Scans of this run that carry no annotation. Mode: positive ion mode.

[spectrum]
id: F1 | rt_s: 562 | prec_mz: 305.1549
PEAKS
[113.0580,8]
[136.0823,3]
[172.0329,4]
[177.1041,4]
[212.2368,7]
[213.2459,5]
[257.9993,5]
[303.0867,4]
[303.1827,4]
[305.1591,100]

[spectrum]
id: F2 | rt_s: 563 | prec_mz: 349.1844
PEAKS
[136.0517,5]
[166.0762,8]
[181.9941,7]
[195.0242,5]
[204.0615,6]
[211.0464,12]
[347.1649,14]
[349.1855,100]

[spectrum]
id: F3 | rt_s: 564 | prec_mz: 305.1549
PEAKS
[91.0524,5]
[107.9641,4]
[147.0493,5]
[200.1066,3]
[250.1026,3]
[286.1592,4]
[303.1397,9]
[303.2934,3]
[305.1577,100]

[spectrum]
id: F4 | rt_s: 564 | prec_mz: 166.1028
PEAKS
[84.0445,5]
[107.0614,2]
[124.0871,100]
[125.0734,5]
[126.0255,2]
[126.0904,4]
[148.0882,3]

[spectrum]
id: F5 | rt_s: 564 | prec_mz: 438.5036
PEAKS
[86.8719,4]
[98.9834,27]
[116.9945,3]
[161.0888,3]
[233.0308,2]
[260.7835,3]
[269.1829,2]
[282.2809,3]
[369.2404,2]
[438.5030,100]

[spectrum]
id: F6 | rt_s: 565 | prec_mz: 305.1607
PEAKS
[91.0557,5]
[147.0147,7]
[155.0949,4]
[164.0979,4]
[184.8895,5]
[212.2366,4]
[231.0815,4]
[247.1116,5]
[258.0115,4]
[305.1569,100]

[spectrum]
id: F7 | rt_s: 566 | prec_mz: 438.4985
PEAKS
[98.9828,49]
[104.0038,3]
[107.9689,3]
[186.2228,6]
[227.1950,4]
[274.8761,4]
[331.0042,3]
[376.7825,4]
[391.3406,4]
[438.5046,100]

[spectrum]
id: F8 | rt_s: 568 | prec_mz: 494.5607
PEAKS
[98.9850,12]
[151.0090,7]
[159.0248,8]
[168.0338,5]
[175.1453,6]
[184.8658,5]
[257.2576,7]
[490.8204,6]
[492.5519,8]
[494.5681,100]

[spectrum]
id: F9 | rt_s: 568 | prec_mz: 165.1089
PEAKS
[83.0593,26]
[110.0823,9]
[123.0781,11]
[124.0870,100]
[125.0684,8]
[125.0898,7]
[147.0896,17]
[148.0885,11]
[163.0997,9]
[165.1116,61]

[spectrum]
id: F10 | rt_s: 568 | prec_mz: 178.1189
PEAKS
[93.0214,8]
[119.0512,11]
[135.0911,9]
[162.1018,5]
[178.1218,100]

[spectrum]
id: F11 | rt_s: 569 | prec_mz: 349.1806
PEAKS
[114.0928,9]
[221.1012,7]
[227.2017,7]
[233.0235,11]
[263.1303,7]
[294.1675,6]
[333.2561,5]
[347.1649,6]
[347.3291,5]
[349.1841,100]

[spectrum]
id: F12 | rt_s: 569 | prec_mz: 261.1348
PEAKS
[90.9766,100]
[148.0480,41]
[173.0955,36]
[181.1541,64]
[190.0871,36]
[202.0900,33]
[243.8828,33]
[245.0897,50]

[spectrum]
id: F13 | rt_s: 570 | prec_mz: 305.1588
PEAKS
[80.9482,4]
[91.0538,6]
[113.0546,6]
[212.2382,10]
[213.2375,3]
[214.1312,4]
[225.1041,3]
[265.1798,4]
[283.0426,5]
[305.1554,100]

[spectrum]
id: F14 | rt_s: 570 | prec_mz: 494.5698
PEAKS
[87.0407,38]
[98.9842,100]
[127.1491,38]
[211.9888,41]
[225.0359,35]
[375.2421,37]
[432.7989,32]
[439.5108,46]
[450.1937,46]
[492.5520,58]

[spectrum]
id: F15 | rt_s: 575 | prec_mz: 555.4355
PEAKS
[133.0826,8]
[155.1476,8]
[190.8978,7]
[340.3040,8]
[519.1364,8]
[552.5699,10]
[553.3339,16]
[553.4370,10]
[553.8607,14]
[555.4357,100]

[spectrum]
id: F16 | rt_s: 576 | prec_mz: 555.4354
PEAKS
[216.9250,6]
[223.0618,6]
[310.3166,6]
[462.2521,6]
[470.7881,7]
[552.3220,7]
[553.2654,14]
[553.5034,7]
[553.8522,7]
[555.4373,100]

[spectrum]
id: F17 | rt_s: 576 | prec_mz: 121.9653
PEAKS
[97.6392,56]
[121.9653,100]

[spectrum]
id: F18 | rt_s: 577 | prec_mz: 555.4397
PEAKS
[101.0671,11]
[216.9252,14]
[225.0658,11]
[302.1334,13]
[353.8027,11]
[355.0706,19]
[365.1239,11]
[514.5375,11]
[553.3550,27]
[555.4367,100]

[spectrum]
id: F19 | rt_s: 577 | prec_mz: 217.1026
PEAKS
[147.0905,7]
[172.0708,5]
[174.0928,5]
[175.0972,8]
[176.1025,5]
[215.0905,5]
[217.1036,100]

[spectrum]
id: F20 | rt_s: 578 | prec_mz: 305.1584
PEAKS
[91.0518,4]
[149.0981,4]
[168.0368,3]
[170.0311,3]
[190.0123,4]
[203.0877,3]
[212.2350,13]
[258.0062,3]
[258.8156,4]
[305.1565,100]

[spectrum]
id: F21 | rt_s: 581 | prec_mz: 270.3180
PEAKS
[101.0685,7]
[130.0600,7]
[148.0856,13]
[151.0051,8]
[152.0094,16]
[213.1156,12]
[256.1073,8]
[259.1243,8]
[268.2612,7]
[270.3155,100]

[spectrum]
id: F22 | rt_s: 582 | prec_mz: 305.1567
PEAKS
[87.9834,5]
[91.0544,4]
[155.9584,5]
[168.0285,7]
[190.0161,4]
[212.2330,3]
[213.2415,4]
[302.9913,4]
[303.1421,11]
[305.1573,100]

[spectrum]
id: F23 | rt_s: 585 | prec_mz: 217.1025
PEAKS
[95.0613,7]
[134.0741,6]
[136.0892,21]
[171.0160,7]
[217.1061,100]

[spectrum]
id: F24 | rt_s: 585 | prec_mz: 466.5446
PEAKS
[109.0541,44]
[214.2588,100]
[235.0531,41]
[268.1492,47]
[295.2174,41]
[347.2256,47]
[352.8174,41]
[406.2302,41]
[407.2449,50]
[463.2984,47]

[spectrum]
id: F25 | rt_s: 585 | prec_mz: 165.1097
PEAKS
[82.0289,7]
[83.0580,8]
[108.0216,8]
[124.0509,7]
[124.0874,95]
[125.0720,16]
[125.0872,17]
[135.0956,9]
[148.0914,8]
[165.1108,100]

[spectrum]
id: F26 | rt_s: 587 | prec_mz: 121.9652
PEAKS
[82.0654,18]
[121.9663,100]

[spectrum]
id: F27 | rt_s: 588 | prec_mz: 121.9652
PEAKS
[121.0379,15]
[121.0773,26]
[121.9663,100]
[122.0594,22]
[122.0971,52]

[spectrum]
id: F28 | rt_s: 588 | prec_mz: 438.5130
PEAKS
[98.9836,100]
[147.0133,42]
[181.0702,24]
[271.9908,24]
[299.0067,29]
[301.1690,21]
[303.0422,25]
[370.8825,21]
[379.2058,21]
[434.2405,22]

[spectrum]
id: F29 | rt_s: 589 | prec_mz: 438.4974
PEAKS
[98.9849,100]
[117.0565,16]
[132.9863,12]
[177.1148,15]
[235.0484,21]
[235.1273,16]
[239.1477,14]
[393.3137,17]
[421.3620,22]
[436.2005,19]

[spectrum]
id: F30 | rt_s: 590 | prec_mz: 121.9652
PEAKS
[83.0597,30]
[94.9592,21]
[121.9651,100]

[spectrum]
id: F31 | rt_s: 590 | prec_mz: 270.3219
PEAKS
[148.0916,76]
[173.1135,64]
[200.0748,67]
[230.1106,55]
[230.1426,100]
[231.1238,52]

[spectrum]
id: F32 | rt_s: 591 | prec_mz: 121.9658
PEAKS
[121.9591,59]
[122.0608,79]
[122.0971,100]

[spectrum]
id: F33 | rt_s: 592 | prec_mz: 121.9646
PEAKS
[82.0670,38]
[121.9652,100]

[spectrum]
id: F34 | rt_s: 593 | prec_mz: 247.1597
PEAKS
[124.0876,100]
[125.0900,15]
[139.0890,4]
[147.0909,8]
[148.0867,5]
[189.1075,13]
[203.1254,6]
[204.1210,6]
[206.1444,8]
[231.1307,6]

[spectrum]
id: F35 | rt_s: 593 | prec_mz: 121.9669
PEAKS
[121.9672,81]
[122.0610,57]
[122.0965,100]

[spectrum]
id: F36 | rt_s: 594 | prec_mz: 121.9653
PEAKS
[105.0662,39]
[115.9442,34]
[121.9658,100]

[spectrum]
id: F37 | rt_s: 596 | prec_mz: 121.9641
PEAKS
[121.0777,46]
[121.9657,100]
[122.0968,12]

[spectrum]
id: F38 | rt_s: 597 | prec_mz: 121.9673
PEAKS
[79.0558,17]
[82.0673,15]
[105.0707,16]
[121.9655,100]

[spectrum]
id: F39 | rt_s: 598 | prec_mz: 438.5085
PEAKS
[98.9893,6]
[104.0089,4]
[123.1183,3]
[140.0694,3]
[211.0453,3]
[230.9779,3]
[233.0072,3]
[234.8981,3]
[260.1299,3]
[438.5042,100]

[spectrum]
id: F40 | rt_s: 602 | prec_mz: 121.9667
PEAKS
[121.0763,9]
[121.9660,100]
[122.0727,11]
[122.0964,65]

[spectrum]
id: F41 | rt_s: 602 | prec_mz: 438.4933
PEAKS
[90.9757,39]
[93.0697,48]
[98.9832,100]
[147.0151,67]
[173.0905,53]
[176.0661,39]
[177.1146,48]
[204.0550,52]
[212.0405,61]
[304.9866,61]

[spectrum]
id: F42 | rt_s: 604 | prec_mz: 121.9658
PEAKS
[121.0708,59]
[121.9674,78]
[122.0702,55]
[122.0970,100]

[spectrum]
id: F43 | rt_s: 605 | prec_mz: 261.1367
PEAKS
[90.9634,37]
[90.9781,100]
[192.8773,36]
[217.0830,31]
[218.9158,30]
[218.9851,29]
[258.2790,40]

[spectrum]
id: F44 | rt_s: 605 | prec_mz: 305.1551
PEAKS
[88.9793,5]
[91.0548,6]
[113.0582,5]
[151.0168,5]
[162.9816,4]
[168.0370,8]
[190.0192,10]
[212.2423,5]
[213.2413,7]
[305.1586,100]

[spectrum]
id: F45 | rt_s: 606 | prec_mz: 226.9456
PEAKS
[90.9776,100]
[158.9637,31]
[182.8753,4]
[183.1022,5]
[184.2025,4]

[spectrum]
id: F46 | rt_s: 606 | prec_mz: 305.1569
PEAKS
[138.9056,5]
[168.0366,7]
[170.0306,4]
[190.0226,6]
[192.0203,4]
[212.2377,19]
[213.2338,5]
[265.1335,5]
[303.1428,7]
[305.1577,100]

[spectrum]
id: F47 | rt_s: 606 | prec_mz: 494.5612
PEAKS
[90.9787,4]
[152.0080,4]
[184.2100,4]
[226.9467,5]
[267.1063,5]
[273.1986,4]
[325.1261,4]
[326.9129,4]
[492.5544,5]
[494.5650,100]

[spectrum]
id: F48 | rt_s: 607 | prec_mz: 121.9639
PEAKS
[121.9654,100]
[122.0703,26]
[122.0972,48]

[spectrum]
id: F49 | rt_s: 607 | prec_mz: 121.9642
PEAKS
[95.0618,14]
[103.9545,10]
[121.9659,100]

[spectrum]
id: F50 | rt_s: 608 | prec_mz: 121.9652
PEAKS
[121.0891,14]
[121.9475,19]
[121.9665,100]
[122.0693,46]
[122.0968,54]

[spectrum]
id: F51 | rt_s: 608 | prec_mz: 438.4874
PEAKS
[87.0419,79]
[116.9959,100]
[121.1068,72]
[177.1128,43]
[211.0438,78]
[233.0356,65]
[269.0016,59]
[270.3245,48]
[302.0194,60]
[392.3513,53]

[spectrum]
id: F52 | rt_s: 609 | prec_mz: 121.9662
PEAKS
[95.0571,22]
[121.9645,100]

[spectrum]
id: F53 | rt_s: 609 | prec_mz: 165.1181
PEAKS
[83.0592,17]
[85.0459,8]
[108.0695,11]
[122.1040,12]
[124.0877,100]
[125.1030,13]
[148.0919,25]

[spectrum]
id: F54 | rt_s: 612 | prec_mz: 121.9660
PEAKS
[83.0624,32]
[121.9656,100]

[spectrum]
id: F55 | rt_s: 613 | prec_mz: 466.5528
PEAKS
[175.1504,66]
[233.0791,56]
[255.0045,100]
[333.0238,64]
[372.3820,84]
[383.0076,70]
[400.9865,54]
[407.2125,72]
[409.2226,58]
[421.3621,92]

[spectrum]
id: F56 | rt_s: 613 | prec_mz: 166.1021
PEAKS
[84.0395,6]
[84.0659,3]
[122.9497,4]
[123.0945,3]
[124.0870,100]
[125.0799,18]
[148.0891,12]
[166.0995,100]

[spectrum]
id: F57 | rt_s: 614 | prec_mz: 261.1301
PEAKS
[90.9763,4]
[159.0399,5]
[193.0451,5]
[218.1631,6]
[261.1291,100]

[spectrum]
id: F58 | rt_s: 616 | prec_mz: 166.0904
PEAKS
[84.0451,6]
[84.0626,6]
[108.0572,7]
[109.0768,4]
[124.0879,100]
[125.0779,12]
[132.0590,6]
[148.0879,10]

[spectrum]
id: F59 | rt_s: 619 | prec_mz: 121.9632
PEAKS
[80.9413,15]
[121.9662,100]

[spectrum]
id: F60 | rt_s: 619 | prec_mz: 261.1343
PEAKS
[90.9750,100]
[123.0441,45]
[123.0580,55]
[158.9644,33]
[173.0548,65]
[228.1482,55]
[258.0552,35]

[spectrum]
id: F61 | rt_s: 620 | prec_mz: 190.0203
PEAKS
[87.9772,100]
[104.0069,86]
[116.9906,8]
[125.0686,8]
[146.0609,9]
[147.0144,31]
[147.0525,11]
[160.1136,8]
[172.0811,8]
[175.1126,11]

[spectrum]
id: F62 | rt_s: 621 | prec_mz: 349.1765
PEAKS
[95.0872,26]
[151.0931,23]
[175.0284,24]
[213.0390,34]
[214.0237,55]
[231.1680,27]
[289.7203,32]
[347.0638,21]
[347.1696,100]
[347.2270,54]

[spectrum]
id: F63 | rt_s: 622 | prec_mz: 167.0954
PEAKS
[80.9491,8]
[83.0616,6]
[84.0420,11]
[85.0406,6]
[107.0610,7]
[124.0862,100]
[125.0726,13]
[149.0714,7]
[149.0893,10]
[151.0078,6]

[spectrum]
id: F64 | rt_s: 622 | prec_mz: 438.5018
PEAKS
[107.0924,5]
[121.0991,4]
[132.9833,5]
[147.0149,7]
[173.9927,5]
[176.0364,5]
[226.1611,4]
[227.9637,4]
[233.0280,6]
[438.5038,100]

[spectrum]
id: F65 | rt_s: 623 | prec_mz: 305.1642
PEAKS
[91.0526,56]
[147.0131,44]
[155.9632,38]
[160.9868,71]
[168.0355,91]
[190.0169,100]
[191.0104,35]
[212.2377,90]
[258.0055,38]
[303.1422,97]

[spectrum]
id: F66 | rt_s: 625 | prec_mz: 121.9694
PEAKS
[121.9670,100]
[122.0681,21]
[122.0908,10]

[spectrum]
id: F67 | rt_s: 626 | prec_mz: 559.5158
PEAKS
[109.0298,9]
[158.9616,9]
[162.9985,6]
[226.9567,17]
[233.0351,9]
[269.1410,8]
[410.8573,12]
[509.2204,10]
[557.4606,9]
[559.5215,100]

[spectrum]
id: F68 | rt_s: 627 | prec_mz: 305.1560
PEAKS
[80.9431,4]
[87.9782,5]
[91.0556,14]
[118.9718,4]
[168.0394,6]
[170.0324,5]
[190.0214,26]
[212.2414,7]
[303.1390,10]
[305.1572,100]

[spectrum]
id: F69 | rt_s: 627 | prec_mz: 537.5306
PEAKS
[148.9385,8]
[168.0376,7]
[175.1509,7]
[233.0259,10]
[281.2993,19]
[282.2792,100]
[283.2797,13]
[299.3193,9]
[300.3105,16]
[331.1823,9]

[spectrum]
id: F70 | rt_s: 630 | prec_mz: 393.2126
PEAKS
[90.9774,6]
[124.9622,6]
[158.9638,17]
[226.9619,17]
[257.0669,13]
[324.0537,6]
[336.1353,6]
[350.3006,10]
[391.1902,7]
[393.2097,100]

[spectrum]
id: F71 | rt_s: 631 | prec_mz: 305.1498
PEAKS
[87.9761,66]
[90.9785,50]
[91.0574,38]
[104.0074,100]
[158.9633,50]
[168.0383,57]
[170.0306,30]
[190.0214,92]
[299.7162,34]
[303.1367,31]

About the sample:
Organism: Homo sapiens
Instrument: maXis impact HD
Study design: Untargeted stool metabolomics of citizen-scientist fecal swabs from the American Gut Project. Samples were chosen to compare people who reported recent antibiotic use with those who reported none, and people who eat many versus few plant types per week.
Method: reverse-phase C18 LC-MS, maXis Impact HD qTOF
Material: stool (fecal swab)
Extract: 90% ethanol-water
Title: American Gut Phase 1 - Metabolomics
